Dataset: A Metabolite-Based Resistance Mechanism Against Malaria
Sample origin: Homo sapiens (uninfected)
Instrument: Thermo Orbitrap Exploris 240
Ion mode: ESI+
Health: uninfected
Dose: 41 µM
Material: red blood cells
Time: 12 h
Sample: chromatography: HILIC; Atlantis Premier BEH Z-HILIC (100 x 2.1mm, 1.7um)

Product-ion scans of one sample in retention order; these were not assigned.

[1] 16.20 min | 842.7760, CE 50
(501.124,538)
(654.358,677)
(655.356,659)
(767.434,723)
(820.472,999)
(836.237,573)

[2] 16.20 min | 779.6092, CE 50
(548.489,999)
(696.679,793)

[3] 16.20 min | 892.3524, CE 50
(449.260,393)
(452.339,362)
(553.303,416)
(654.360,999)
(655.361,469)

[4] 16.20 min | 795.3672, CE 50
(84.081,661)
(110.072,999)
(129.102,520)
(180.787,405)
(283.868,428)
(462.103,441)
(592.068,434)
(635.692,420)

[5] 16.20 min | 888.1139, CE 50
(110.071,999)
(120.081,360)
(126.975,216)
(129.102,531)

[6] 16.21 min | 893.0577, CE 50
(430.225,371)
(544.541,347)
(557.865,371)
(620.874,404)
(654.364,735)
(655.365,497)
(724.376,479)
(729.420,483)
(767.446,999)
(772.420,458)
(802.673,445)
(838.123,450)

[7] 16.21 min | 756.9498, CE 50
(432.711,347)
(466.277,425)
(467.191,537)
(524.249,396)
(553.309,914)
(595.335,385)
(637.329,483)
(654.347,999)
(753.403,798)
(754.247,463)

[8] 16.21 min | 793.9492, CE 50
(84.081,431)
(110.072,999)
(120.081,782)
(220.893,454)
(282.098,442)
(479.866,466)
(704.018,463)
(724.942,463)

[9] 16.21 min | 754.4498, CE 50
(129.320,828)
(183.346,977)
(197.448,862)
(384.814,796)
(400.690,902)
(596.511,999)

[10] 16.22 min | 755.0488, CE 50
(100.337,999)
(348.860,962)
(445.636,862)

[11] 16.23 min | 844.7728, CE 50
(428.248,756)
(488.120,745)
(665.776,828)
(767.425,801)
(797.609,853)
(836.331,999)

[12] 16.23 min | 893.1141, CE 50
(553.308,578)
(593.324,674)
(654.359,991)
(729.915,586)
(767.449,999)
(786.424,572)
(804.454,628)
(806.924,867)

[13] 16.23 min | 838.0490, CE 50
(110.072,999)
(285.988,340)
(641.104,310)
(828.453,394)

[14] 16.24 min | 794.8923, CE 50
(84.081,502)
(94.110,453)
(110.072,999)
(155.998,434)
(160.971,443)
(501.579,463)
(509.193,546)

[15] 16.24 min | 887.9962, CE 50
(534.362,999)

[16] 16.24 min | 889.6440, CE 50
(410.755,808)
(413.722,816)
(840.158,999)

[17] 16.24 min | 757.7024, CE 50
(524.251,589)
(553.309,725)
(637.324,528)
(654.362,999)
(655.360,662)
(729.430,438)
(732.411,530)

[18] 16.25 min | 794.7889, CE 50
(602.032,999)

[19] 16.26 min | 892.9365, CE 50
(467.190,369)
(518.687,303)
(546.290,310)
(654.363,892)
(767.440,999)
(768.446,603)
(772.415,335)

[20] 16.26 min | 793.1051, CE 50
(84.080,829)
(94.108,999)
(136.121,865)
(601.820,819)

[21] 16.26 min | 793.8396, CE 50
(84.081,609)
(99.944,287)
(110.071,999)
(128.826,324)

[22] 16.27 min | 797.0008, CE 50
(466.281,192)
(467.190,333)
(476.268,175)
(538.223,313)
(553.312,373)
(554.303,223)
(607.352,232)
(621.353,234)
(637.330,269)
(654.354,931)
(655.362,380)
(656.371,215)
(671.627,181)
(693.385,200)
(749.444,332)
(767.443,999)
(768.447,440)
(769.433,175)
(772.423,391)
(772.924,243)
(791.411,221)
(795.422,230)

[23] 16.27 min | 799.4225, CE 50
(497.205,712)
(553.313,883)
(608.324,611)
(654.356,819)
(767.441,999)
(772.413,827)

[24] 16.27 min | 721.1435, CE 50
(549.303,999)
(601.651,989)

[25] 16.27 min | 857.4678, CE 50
(725.932,917)
(826.111,737)
(852.077,845)
(854.016,999)

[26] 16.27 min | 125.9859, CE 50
(80.049,244)
(108.045,999)
(109.318,217)

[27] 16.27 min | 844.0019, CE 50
(466.256,425)
(467.188,838)
(553.309,559)
(636.861,507)
(654.357,950)
(757.060,534)
(767.452,999)
(803.964,513)
(839.383,733)

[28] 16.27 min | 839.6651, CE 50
(110.071,999)
(120.081,332)
(129.102,233)
(175.117,105)

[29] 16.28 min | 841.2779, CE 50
(466.277,197)
(467.190,310)
(484.284,237)
(524.250,273)
(538.229,271)
(553.310,426)
(636.849,210)
(637.333,323)
(654.359,959)
(655.363,406)
(656.367,212)
(727.389,184)
(749.442,326)
(750.426,218)
(767.439,999)
(768.445,362)
(772.428,318)
(795.418,302)
(813.409,217)
(820.483,323)
(831.136,197)
(831.464,228)

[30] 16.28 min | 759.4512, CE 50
(468.958,874)
(629.652,971)
(654.359,999)
(719.403,844)

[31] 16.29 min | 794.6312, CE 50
(84.080,999)
(86.096,667)
(110.071,977)
(129.102,518)
(515.834,563)

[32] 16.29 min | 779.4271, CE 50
(455.077,999)
(508.018,899)

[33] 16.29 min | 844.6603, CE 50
(524.244,739)
(654.354,999)
(746.845,859)

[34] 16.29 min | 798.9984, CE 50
(492.785,578)
(497.217,664)
(621.346,549)
(656.371,677)
(767.450,999)
(772.928,681)
(797.107,663)

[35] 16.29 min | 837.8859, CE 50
(110.071,999)
(129.102,462)
(203.050,285)
(533.722,393)

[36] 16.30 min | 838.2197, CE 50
(110.071,999)
(129.103,343)
(132.971,284)
(185.778,304)
(209.982,293)
(294.990,263)
(752.445,388)

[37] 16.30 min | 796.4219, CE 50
(467.187,498)
(524.238,568)
(553.303,616)
(553.821,465)
(577.973,487)
(654.355,746)
(655.356,717)
(656.376,669)
(767.443,999)
(772.425,737)

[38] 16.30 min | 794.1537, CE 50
(84.081,966)
(86.097,860)
(99.945,596)
(110.071,999)
(125.152,522)
(381.661,560)
(574.093,582)

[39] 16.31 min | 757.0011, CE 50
(453.217,263)
(467.185,413)
(524.246,290)
(553.313,393)
(554.293,324)
(593.339,506)
(654.358,999)
(749.442,560)
(754.558,619)

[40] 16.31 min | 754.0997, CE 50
(99.392,747)
(228.416,999)
(228.442,919)
(257.525,879)
(290.200,807)
(727.885,801)

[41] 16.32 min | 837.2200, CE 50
(110.071,999)
(120.081,337)
(129.102,289)
(740.075,182)

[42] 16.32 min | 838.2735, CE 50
(93.045,311)
(98.971,317)
(110.071,999)
(120.081,294)
(129.103,417)
(159.075,312)
(279.870,271)
(284.935,287)
(423.067,284)
(745.169,278)

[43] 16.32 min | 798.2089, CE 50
(584.303,816)
(794.063,999)

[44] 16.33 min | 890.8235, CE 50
(400.162,197)
(445.208,215)
(466.280,205)
(467.189,267)
(497.214,196)
(524.244,196)
(546.259,230)
(553.309,456)
(636.853,206)
(637.337,289)
(654.357,999)
(655.363,366)
(656.362,190)
(693.378,220)
(749.448,295)
(767.442,955)
(768.452,403)
(772.425,351)
(772.928,325)
(813.425,242)
(820.481,282)
(866.504,439)

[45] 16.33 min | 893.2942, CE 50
(405.225,663)
(524.239,671)
(546.256,596)
(553.309,724)
(587.330,639)
(622.315,729)
(654.356,999)
(820.480,798)

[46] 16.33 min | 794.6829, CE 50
(86.096,759)
(97.926,840)
(101.043,677)
(110.071,999)
(386.347,735)

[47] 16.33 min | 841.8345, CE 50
(412.220,221)
(466.278,229)
(467.188,349)
(497.211,250)
(524.249,260)
(553.310,477)
(554.292,283)
(578.319,280)
(637.340,320)
(654.355,999)
(655.363,265)
(656.365,290)
(693.373,262)
(726.390,284)
(749.446,314)
(767.445,945)
(768.447,460)
(772.426,320)
(773.432,271)
(795.409,285)
(820.480,422)
(831.138,240)

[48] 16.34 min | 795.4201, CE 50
(84.081,583)
(86.097,412)
(110.071,999)
(131.567,357)

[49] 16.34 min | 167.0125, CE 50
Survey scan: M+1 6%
(52.886,89)
(57.418,67)
(57.636,72)
(84.960,999)
(99.264,77)

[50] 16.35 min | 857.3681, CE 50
(446.347,567)
(469.226,718)
(725.935,999)
(789.984,777)

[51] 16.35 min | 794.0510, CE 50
(86.096,999)
(409.168,667)
(444.124,650)
(506.330,693)
(544.326,648)

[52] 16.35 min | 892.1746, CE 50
(451.265,541)
(654.359,570)
(767.451,999)
(772.413,524)

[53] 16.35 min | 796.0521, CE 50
(412.018,952)
(553.324,909)
(663.833,999)

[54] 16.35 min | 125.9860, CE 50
(80.050,460)
(84.959,479)
(108.045,999)
(120.151,420)

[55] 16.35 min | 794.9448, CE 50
(110.072,999)
(238.129,415)
(564.501,433)
(773.183,579)

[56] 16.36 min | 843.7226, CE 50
(525.668,295)
(528.248,246)
(553.311,472)
(608.143,280)
(654.359,636)
(656.375,261)
(749.441,289)
(750.445,326)
(767.445,999)
(772.923,400)

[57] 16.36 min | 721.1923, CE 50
(719.200,999)

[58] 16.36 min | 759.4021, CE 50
(654.365,999)
(737.394,832)

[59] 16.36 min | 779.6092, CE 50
(549.690,999)

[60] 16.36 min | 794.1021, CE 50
(84.044,419)
(84.081,596)
(86.096,468)
(110.071,999)
(120.081,571)
(305.888,474)
(503.499,425)

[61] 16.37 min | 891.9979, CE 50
(654.357,989)
(767.443,919)
(888.444,999)

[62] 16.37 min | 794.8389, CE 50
(84.081,816)
(86.097,526)
(94.059,416)
(110.071,999)
(129.103,426)
(137.146,356)
(179.055,451)
(225.910,321)
(557.646,374)

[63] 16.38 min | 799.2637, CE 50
(417.211,442)
(536.288,430)
(623.309,404)
(654.358,999)
(693.388,554)
(767.454,486)
(796.961,515)
